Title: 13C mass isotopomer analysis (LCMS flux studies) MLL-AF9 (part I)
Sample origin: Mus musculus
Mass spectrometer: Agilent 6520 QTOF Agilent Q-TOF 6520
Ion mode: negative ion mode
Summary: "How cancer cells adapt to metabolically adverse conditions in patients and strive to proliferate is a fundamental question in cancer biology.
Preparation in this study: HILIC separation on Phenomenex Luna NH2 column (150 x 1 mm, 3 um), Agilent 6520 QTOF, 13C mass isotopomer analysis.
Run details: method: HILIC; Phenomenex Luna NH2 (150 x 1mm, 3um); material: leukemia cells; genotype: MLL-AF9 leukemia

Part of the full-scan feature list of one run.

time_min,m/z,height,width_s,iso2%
9.61,782.557,1.4e3,45,-
9.64,465.141,3.2e3,12,-
9.64,271.099,2.4e3,125,-
9.64,229.082,1.3e3,21,-
9.66,326.033,2.2e3,18,-
9.66,129.088,1.9e3,17,-
9.69,848.648,3.7e3,218,-
9.71,249.033,5.3e3,4,-
9.71,763.565,2.2e3,109,-
9.71,276.051,1.3e3,19,-
9.72,288.067,1.8e3,40,-
9.72,215.031,1.6e3,7,-
9.72,742.531,1.3e3,112,-
9.74,344.144,3.7e3,44,-
9.74,577.496,2.3e3,128,-
9.74,74.024,1.8e3,39,-
9.74,234.043,1.2e3,26,-
9.76,777.560,1.8e3,39,-
9.76,823.606,1.3e3,22,-
9.77,261.055,1.9e3,66,-
9.77,797.542,1.3e3,29,-
9.81,822.600,2.2e3,25,-
9.81,116.034,1.8e3,35,-
9.81,225.084,1.3e3,17,-
9.84,659.532,2.7e3,64,-
9.84,821.596,2.4e3,11,-
9.84,125.071,1.7e3,40,-
9.84,289.058,1.3e3,7,-
9.86,256.060,4.6e3,15,-
9.86,648.467,4.4e3,64,-
9.86,347.089,2.2e3,34,-
9.86,317.096,1.4e3,7,-
9.86,631.507,1.2e3,78,-
9.87,185.056,2.9e3,45,-
9.87,772.522,2.9e3,130,-
9.87,393.276,1.9e3,83,-
9.87,997.014,1.8e3,24,-
9.87,701.507,1.6e3,52,-
9.89,715.511,5.2e3,134,11
9.89,189.086,1.9e3,28,-
9.91,281.115,1.3e3,29,-
9.92,391.287,1.9e3,63,-
9.92,466.124,1.4e3,6,-
9.92,195.032,1.3e3,33,-
9.94,199.071,2.0e3,38,-
9.94,283.067,1.8e3,19,-
9.94,639.208,1.3e3,114,-
9.96,401.045,1.4e3,38,-
9.97,465.144,3.0e3,47,-
9.97,189.084,1.8e3,11,-
9.97,288.065,1.7e3,9,-
9.97,176.050,1.5e3,32,-
9.99,122.071,1.5e3,12,-
9.99,776.414,1.4e3,12,-
9.99,660.534,1.3e3,23,-
9.99,797.549,1.3e3,10,-
10.02,111.015,2.9e3,22,-
10.04,741.525,2.8e3,95,-
10.04,581.075,1.7e3,138,-
10.06,389.121,1.7e3,32,-
10.06,872.686,1.4e3,108,-
10.06,199.168,1.2e3,37,-
10.07,219.094,3.5e3,46,-
10.07,296.007,2.9e3,38,-
10.07,620.437,1.5e3,59,-
10.07,621.439,1.3e3,62,-
10.07,122.071,1.2e3,16,-
10.09,175.048,5.4e3,11,-
10.11,465.149,2.6e3,9,-
10.12,210.999,5.1e3,43,-
10.12,792.555,2.1e3,58,-
10.12,390.127,1.3e3,8,-
10.12,260.918,1.3e3,24,-
10.12,289.064,1.3e3,9,-
10.12,523.111,1.2e3,68,-
10.14,668.604,1.3e3,36,-
10.16,331.108,2.5e3,36,-
10.16,259.922,1.6e3,7,-
10.16,445.135,1.5e3,13,-
10.16,134.046,1.4e3,29,-
10.16,276.051,1.3e3,5,-
10.17,140.011,3.4e3,21,-
10.17,143.106,2.3e3,133,-
10.17,334.061,2.1e3,7,-
10.19,272.006,4.2e3,19,-
10.19,327.031,4.0e3,160,-
10.19,821.634,2.0e3,15,-
10.19,306.074,2.0e3,24,-
10.19,204.069,1.9e3,43,-
10.19,248.045,1.8e3,27,-
10.19,517.152,1.2e3,16,-
10.21,276.049,1.6e3,13,-
10.22,332.061,5.6e3,29,-
10.22,579.077,3.1e3,115,-
10.22,151.057,1.4e3,19,-
10.22,174.067,1.2e3,31,-
10.22,517.263,1.2e3,36,-
10.24,111.010,2.8e3,25,-
10.24,326.035,2.1e3,68,-
10.24,422.110,1.2e3,14,-
